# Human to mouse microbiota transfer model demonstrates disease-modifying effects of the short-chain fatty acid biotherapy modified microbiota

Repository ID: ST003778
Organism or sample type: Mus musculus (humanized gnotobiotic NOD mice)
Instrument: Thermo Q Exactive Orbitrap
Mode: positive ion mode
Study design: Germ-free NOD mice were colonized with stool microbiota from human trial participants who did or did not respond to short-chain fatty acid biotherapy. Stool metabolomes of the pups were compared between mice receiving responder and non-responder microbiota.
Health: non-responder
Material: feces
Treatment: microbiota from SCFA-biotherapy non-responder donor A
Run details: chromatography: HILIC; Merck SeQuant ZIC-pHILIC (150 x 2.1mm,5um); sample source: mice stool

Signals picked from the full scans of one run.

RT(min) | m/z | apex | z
11.26 | 266.160 | 1.1e6 | -
11.26 | 119.055 | 1.1e6 | -
11.26 | 279.134 | 1.0e6 | -
11.28 | 322.188 | 4.7e6 | -
11.28 | 211.095 | 1.4e6 | -
11.28 | 409.172 | 1.2e6 | -
11.28 | 322.150 | 1.1e6 | -
11.29 | 165.103 | 2.2e6 | -
11.29 | 468.171 | 1.3e6 | -
11.29 | 322.129 | 1.3e6 | -
11.29 | 415.173 | 1.3e6 | -
11.29 | 417.200 | 1.3e6 | -
11.31 | 158.093 | 3.2e6 | -
11.31 | 271.129 | 2.7e6 | -
11.31 | 358.149 | 1.7e6 | -
11.31 | 245.161 | 1.7e6 | -
11.31 | 240.109 | 1.1e6 | -
11.31 | 288.089 | 1.1e6 | -
11.32 | 191.103 | 3.9e6 | -
11.32 | 367.150 | 2.6e6 | -
11.32 | 104.053 | 2.1e6 | -
11.32 | 333.155 | 1.8e6 | -
11.32 | 172.097 | 1.2e6 | -
11.32 | 352.160 | 1.0e6 | -
11.34 | 374.158 | 4.7e6 | 1
11.34 | 272.136 | 4.4e6 | -
11.34 | 216.098 | 4.1e6 | -
11.34 | 182.093 | 2.1e6 | -
11.34 | 180.087 | 2.1e6 | -
11.34 | 205.090 | 1.3e6 | -
11.35 | 294.182 | 4.6e6 | -
11.35 | 357.164 | 3.7e6 | -
11.35 | 264.087 | 3.1e6 | -
11.35 | 357.211 | 2.1e6 | -
11.35 | 281.144 | 1.9e6 | -
11.35 | 267.098 | 1.3e6 | -
11.35 | 254.124 | 1.1e6 | -
11.37 | 359.241 | 3.9e6 | -
11.37 | 296.074 | 2.9e6 | -
11.37 | 344.169 | 2.0e6 | -
11.37 | 341.170 | 1.9e6 | -
11.37 | 255.108 | 1.8e6 | -
11.37 | 401.192 | 1.8e6 | -
11.37 | 146.082 | 1.7e6 | -
11.37 | 321.145 | 1.5e6 | -
11.37 | 284.149 | 1.2e6 | -
11.37 | 307.103 | 1.1e6 | -
11.38 | 198.088 | 2.5e6 | -
11.38 | 243.098 | 2.1e6 | -
11.38 | 303.138 | 1.9e6 | -
11.38 | 389.251 | 1.8e6 | -
11.38 | 291.107 | 1.6e6 | -
11.38 | 180.124 | 1.5e6 | -
11.38 | 332.238 | 1.4e6 | -
11.38 | 353.135 | 1.2e6 | -
11.38 | 138.049 | 1.0e6 | -
11.40 | 410.131 | 3.8e6 | 1
11.40 | 380.156 | 3.2e6 | -
11.40 | 345.131 | 2.9e6 | -
11.40 | 251.140 | 1.7e6 | -
11.40 | 385.256 | 1.2e6 | -
11.40 | 431.176 | 1.1e6 | -
11.40 | 166.121 | 1.0e6 | -
11.41 | 277.119 | 5.1e6 | -
11.41 | 331.100 | 1.7e6 | -
11.41 | 340.123 | 1.1e6 | -
11.43 | 356.709 | 5.4e6 | -
11.43 | 361.245 | 2.3e6 | -
11.43 | 314.173 | 2.1e6 | -
11.43 | 266.102 | 2.0e6 | -
11.43 | 182.103 | 1.5e6 | -
11.43 | 193.132 | 1.2e6 | -
11.43 | 394.169 | 1.2e6 | -
11.43 | 352.187 | 1.2e6 | -
11.43 | 187.059 | 1.0e6 | -
11.44 | 344.092 | 1.8e6 | -
11.44 | 241.107 | 1.1e6 | -
11.44 | 252.123 | 1.1e6 | -
11.46 | 434.166 | 4.1e6 | -
11.46 | 283.128 | 3.1e6 | -
11.46 | 186.088 | 2.6e6 | -
11.46 | 396.129 | 1.2e6 | -
11.46 | 221.114 | 1.1e6 | -
11.47 | 249.124 | 2.6e6 | -
11.47 | 210.113 | 1.6e6 | -
11.47 | 273.157 | 1.1e6 | -
11.49 | 371.160 | 3.1e6 | 1
11.49 | 375.224 | 1.3e6 | -
11.49 | 241.082 | 1.2e6 | -
11.50 | 180.077 | 1.5e6 | -
11.50 | 188.111 | 1.4e6 | -
11.50 | 312.145 | 1.4e6 | -
11.50 | 417.202 | 1.2e6 | -
11.50 | 237.087 | 1.1e6 | -
11.52 | 277.139 | 2.2e6 | -
11.52 | 219.087 | 1.9e6 | -
11.52 | 391.188 | 1.9e6 | -
11.53 | 276.144 | 4.8e6 | -
11.53 | 240.098 | 2.2e6 | -
11.55 | 224.092 | 5.3e6 | -
11.55 | 317.135 | 1.6e6 | -
11.55 | 220.082 | 1.1e6 | -
11.56 | 315.118 | 2.5e6 | -
11.56 | 199.064 | 1.2e6 | -
11.56 | 231.134 | 1.1e6 | -
11.58 | 286.142 | 2.6e6 | -
11.58 | 225.087 | 2.3e6 | -
11.59 | 188.071 | 4.9e6 | -
11.59 | 158.045 | 2.3e6 | -
11.59 | 345.224 | 2.3e6 | -
11.59 | 197.054 | 2.1e6 | -
11.59 | 295.166 | 1.8e6 | -
11.59 | 450.161 | 1.1e6 | -
11.59 | 402.272 | 1.0e6 | -
11.61 | 293.114 | 2.5e6 | -
11.61 | 329.085 | 2.4e6 | -
11.61 | 127.039 | 2.0e6 | -
11.61 | 315.155 | 1.3e6 | -
11.61 | 514.251 | 1.3e6 | -
11.63 | 320.164 | 2.5e6 | 1
11.63 | 331.129 | 1.8e6 | -
11.63 | 375.140 | 1.1e6 | -
11.63 | 189.106 | 1.1e6 | -
11.63 | 238.144 | 1.0e6 | -
11.64 | 163.116 | 1.9e6 | -
11.66 | 197.093 | 4.5e6 | 1
11.66 | 207.087 | 2.0e6 | -
11.66 | 140.082 | 2.0e6 | -
11.67 | 138.055 | 2.7e6 | -
11.67 | 153.055 | 1.4e6 | -
11.67 | 434.228 | 1.4e6 | -
11.67 | 417.188 | 1.3e6 | -
11.67 | 347.145 | 1.0e6 | -
11.67 | 259.093 | 1.0e6 | -
11.69 | 264.109 | 4.5e6 | -
11.69 | 240.123 | 3.3e6 | -
11.69 | 211.106 | 2.6e6 | -
11.69 | 176.129 | 2.6e6 | -
11.69 | 217.069 | 1.4e6 | -
11.70 | 291.134 | 2.0e6 | -
11.70 | 357.250 | 1.7e6 | -
11.70 | 271.093 | 1.3e6 | -
11.70 | 171.066 | 1.3e6 | -
11.70 | 767.889 | 1.2e6 | -
11.70 | 373.161 | 1.1e6 | -
11.72 | 470.188 | 3.5e6 | 1
11.72 | 414.203 | 2.7e6 | -
11.72 | 433.182 | 1.2e6 | -
11.72 | 333.166 | 1.2e6 | -
11.73 | 379.199 | 3.8e6 | -
11.73 | 180.102 | 1.4e6 | -
11.75 | 398.200 | 1.1e6 | -
11.76 | 391.171 | 1.1e6 | -
11.78 | 222.134 | 5.4e6 | -
11.78 | 127.050 | 4.8e6 | -
11.78 | 306.119 | 4.2e6 | -
11.78 | 362.144 | 1.9e6 | -
11.78 | 314.144 | 1.4e6 | -
11.78 | 275.074 | 1.4e6 | -
11.78 | 382.169 | 1.0e6 | -
11.79 | 418.229 | 2.1e6 | -
11.79 | 310.091 | 1.5e6 | -
11.79 | 768.390 | 1.1e6 | -
11.81 | 346.111 | 3.3e6 | -
11.81 | 213.088 | 2.5e6 | -
11.81 | 227.114 | 2.4e6 | -
11.84 | 446.262 | 1.4e6 | -
11.84 | 263.151 | 1.2e6 | -
11.85 | 112.051 | 4.2e6 | -
11.85 | 347.125 | 3.5e6 | 1
11.85 | 279.109 | 2.2e6 | -
11.85 | 351.177 | 1.9e6 | -
11.85 | 342.211 | 1.7e6 | -
11.85 | 298.165 | 1.0e6 | -
11.87 | 148.097 | 4.9e6 | -
11.87 | 228.098 | 4.4e6 | -
11.87 | 331.162 | 3.9e6 | -
11.87 | 319.150 | 3.4e6 | -
11.87 | 266.076 | 2.6e6 | -
11.87 | 202.119 | 2.6e6 | -
11.87 | 206.045 | 2.6e6 | -
11.87 | 272.149 | 2.2e6 | -
11.87 | 306.148 | 2.0e6 | -
11.87 | 386.156 | 1.9e6 | -
11.87 | 320.134 | 1.3e6 | -
11.88 | 230.139 | 5.4e6 | 1
11.88 | 310.176 | 2.3e6 | -
11.88 | 267.098 | 2.0e6 | -
11.88 | 430.158 | 1.0e6 | -
11.90 | 230.123 | 1.8e6 | -
11.90 | 184.072 | 1.8e6 | -
11.90 | 180.066 | 1.3e6 | -
11.90 | 222.055 | 1.2e6 | -
11.90 | 499.203 | 1.1e6 | -
11.90 | 400.180 | 1.1e6 | -
11.90 | 145.048 | 1.1e6 | -
11.91 | 188.038 | 1.8e6 | -
11.91 | 154.050 | 1.3e6 | -
11.93 | 301.139 | 1.8e6 | -
11.93 | 313.153 | 1.3e6 | -
